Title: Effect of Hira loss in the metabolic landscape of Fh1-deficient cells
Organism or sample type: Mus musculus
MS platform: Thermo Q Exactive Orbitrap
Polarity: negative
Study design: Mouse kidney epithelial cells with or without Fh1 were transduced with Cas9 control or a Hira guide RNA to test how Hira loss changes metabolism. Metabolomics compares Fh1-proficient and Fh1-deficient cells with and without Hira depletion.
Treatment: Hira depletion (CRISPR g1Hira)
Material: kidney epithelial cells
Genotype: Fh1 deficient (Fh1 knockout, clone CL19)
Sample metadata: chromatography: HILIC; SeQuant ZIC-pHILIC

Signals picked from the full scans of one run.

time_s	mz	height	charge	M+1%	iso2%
335	327.109	7.6e4	-	-	-
336	201.077	3.0e5	-	-	-
336	123.116	2.6e5	-	-	-
336	173.958	2.3e5	-	-	-
336	227.093	2.1e5	-	-	-
336	224.093	1.8e5	-	-	-
336	206.067	1.5e5	-	-	-
336	270.099	1.1e5	-	-	-
336	421.170	8.4e4	-	-	-
337	138.020	8.6e5	1	7	-
337	232.925	3.5e5	-	-	-
337	80.965	3.3e5	-	-	-
337	126.020	1.0e5	-	-	-
337	210.932	8.2e4	-	-	-
337	110.976	7.6e4	-	-	-
337	117.069	7.4e4	-	-	-
338	80.917	2.8e5	-	-	-
338	208.935	1.9e5	-	-	-
339	377.143	3.3e5	1	16	-
339	116.068	9.0e4	-	-	-
339	167.054	7.8e4	-	-	-
341	116.068	1.3e5	-	-	-
341	262.145	9.5e4	-	-	-
341	219.165	8.0e4	-	-	-
342	118.051	2.8e5	-	-	-
342	96.978	1.2e5	-	-	-
342	111.009	9.7e4	-	-	-
342	219.187	9.0e4	-	-	-
343	298.088	1.5e5	-	-	-
343	125.900	1.1e5	-	-	-
344	175.073	1.4e5	-	-	-
344	171.078	1.4e5	-	-	-
344	196.098	7.4e4	-	-	-
345	206.047	3.1e5	-	-	-
345	144.030	1.5e5	-	-	-
346	76.970	2.2e5	-	-	-
349	219.186	8.3e4	-	-	-
350	242.081	1.1e5	-	-	-
350	167.054	9.5e4	-	-	-
351	136.992	5.4e5	-	-	-
351	85.029	3.9e5	-	-	-
353	130.087	8.7e5	-	-	-
353	203.057	1.1e5	-	-	-
353	214.057	9.5e4	-	-	-
355	166.062	9.7e4	-	-	-
356	255.035	1.9e5	-	-	-
356	321.167	1.9e5	-	-	-
356	184.109	9.8e4	-	-	-
357	164.036	1.9e5	-	-	-
357	332.017	8.7e4	-	-	-
358	311.116	2.9e5	1	19	-
358	256.087	1.1e5	-	-	-
358	105.019	1.1e5	-	-	-
358	362.150	8.5e4	-	-	-
359	333.013	3.0e5	1	13	-
359	200.024	2.5e5	-	-	-
359	355.099	1.7e5	-	-	-
359	219.186	8.8e4	-	-	-
360	103.999	7.3e5	-	-	-
360	78.919	6.7e5	-	-	-
360	266.125	8.5e4	-	-	-
362	80.917	9.1e5	-	-	-
363	288.022	1.1e5	-	-	-
364	230.988	3.2e5	-	-	-
364	325.145	8.9e4	-	-	-
365	116.080	1.9e5	-	-	-
366	232.986	3.4e5	-	-	-
366	219.187	9.3e4	-	-	-
366	83.025	8.0e4	-	-	-
371	171.848	1.9e5	-	-	-
371	190.016	7.6e4	-	-	-
372	140.920	8.5e5	-	-	-
373	266.741	5.6e5	-	-	-
375	167.054	9.6e4	-	-	-
376	106.041	1.1e5	-	-	-
376	312.852	9.8e4	-	-	-
377	302.683	3.6e5	-	-	-
377	461.131	3.1e5	-	-	-
377	290.007	2.2e5	-	-	-
377	220.767	1.9e5	-	-	-
377	292.005	1.9e5	-	-	-
377	308.677	1.3e5	-	-	-
377	299.686	1.0e5	-	-	-
377	300.685	9.7e4	-	-	-
377	373.103	7.4e4	-	-	-
378	306.679	3.5e5	-	-	-
378	305.680	2.5e5	-	-	-
378	233.964	7.7e4	-	-	-
379	116.072	8.6e5	-	-	-
379	169.850	6.1e5	-	-	-
379	167.852	4.6e5	-	-	-
379	264.743	2.4e5	-	-	-
379	464.132	7.6e4	-	-	-
380	330.862	7.0e5	1	16	101
380	224.763	3.6e5	-	-	-
380	255.882	2.9e5	1	18	-
382	268.740	5.4e5	-	-	-
382	304.681	4.7e5	-	-	-
382	303.682	4.6e5	-	-	-
382	222.765	4.3e5	-	-	-
382	301.684	3.2e5	-	-	-
382	226.761	7.7e4	-	-	-
383	253.884	2.6e5	-	-	-
383	462.134	7.6e4	-	-	-
384	463.128	3.0e5	-	-	-
384	256.880	2.0e5	-	-	-
384	334.857	8.0e4	-	-	-
385	270.739	2.3e5	-	-	-
385	333.860	1.2e5	-	-	-
385	314.850	1.1e5	-	-	-
385	219.187	8.6e4	-	-	-
387	87.045	9.6e5	-	-	-
387	123.902	4.0e5	-	-	-
387	125.900	1.7e5	-	-	-
387	260.731	1.6e5	-	-	-
389	258.733	1.8e5	-	-	-
389	180.813	1.5e5	-	-	-
389	259.732	1.4e5	-	-	-
389	257.734	1.4e5	-	-	-
389	262.729	1.2e5	-	-	-
390	129.092	9.1e5	-	-	-
390	176.818	1.9e5	-	-	-
390	219.165	8.4e4	-	-	-
391	178.816	3.1e5	-	-	-
391	213.784	2.2e5	-	-	-
391	214.784	1.9e5	-	-	-
391	215.782	1.7e5	-	-	-
391	211.787	1.5e5	-	-	-
391	125.901	1.5e5	-	-	-
391	212.786	9.6e4	-	-	-
392	216.781	1.7e5	-	-	-
392	218.779	9.0e4	-	-	-
393	129.092	8.8e5	-	-	-
393	103.999	7.0e5	-	-	-
394	224.791	1.6e5	-	-	-
394	173.829	1.3e5	-	-	-
394	224.013	1.2e5	-	-	-
394	197.808	9.0e4	-	-	-
396	171.832	5.1e5	-	-	-
396	222.792	2.4e5	-	-	-
396	79.956	7.9e4	-	-	-
397	167.837	8.2e5	-	-	-
397	220.793	1.4e5	-	-	-
398	132.067	1.2e5	-	-	-
398	329.125	8.6e4	-	-	-
399	169.834	9.9e5	-	-	-
399	170.834	4.7e5	-	-	-
399	172.830	2.7e5	-	-	-
399	127.026	1.1e5	-	-	-
399	145.014	9.4e4	-	-	-
400	134.895	9.3e5	-	-	-
400	154.037	7.8e5	-	-	-
400	215.057	4.6e5	-	-	-
401	176.844	2.9e5	-	-	-
401	327.109	1.0e5	-	-	-
401	215.019	9.8e4	-	-	-
403	243.088	3.1e5	-	-	-
403	180.840	1.8e5	-	-	-
403	130.957	1.8e5	-	-	-
403	120.067	1.5e5	-	-	-
403	294.180	1.2e5	-	-	-
403	245.067	9.9e4	-	-	-
403	156.044	9.1e4	-	-	-
403	195.811	8.3e4	-	-	-
403	255.088	8.0e4	-	-	-
404	168.837	3.0e5	-	-	-
404	311.114	3.0e5	-	-	-
404	259.083	1.4e5	-	-	-
404	199.098	1.1e5	-	-	-
404	404.189	9.6e4	-	-	-
404	175.061	8.1e4	-	-	-
404	351.146	8.1e4	-	-	-
404	575.060	7.6e4	-	-	-
405	212.024	5.5e5	-	-	-
405	136.863	4.0e5	-	-	-
405	457.146	2.7e5	-	-	-
405	174.829	1.1e5	-	-	-
405	204.052	9.6e4	-	-	-
405	191.020	8.5e4	-	-	-
405	364.133	7.5e4	-	-	-
406	229.072	2.8e5	-	-	-
406	152.872	2.6e5	-	-	-
406	178.844	2.2e5	-	-	-
406	296.115	1.9e5	-	-	-
406	308.116	1.1e5	-	-	-
406	242.052	1.0e5	-	-	-
406	668.234	9.5e4	-	-	-
406	317.125	8.8e4	-	-	-
406	363.972	8.6e4	-	-	-
407	134.865	8.9e5	-	-	-
407	113.025	4.4e5	-	-	-
407	329.153	3.2e5	-	-	-
407	323.080	2.3e5	-	-	-
407	279.039	1.1e5	-	-	-
407	231.088	9.7e4	-	-	-
408	71.014	2.4e5	-	-	-
408	256.060	2.1e5	-	-	-
408	261.056	1.2e5	-	-	-
408	440.166	1.0e5	-	-	-
408	403.083	7.7e4	-	-	-
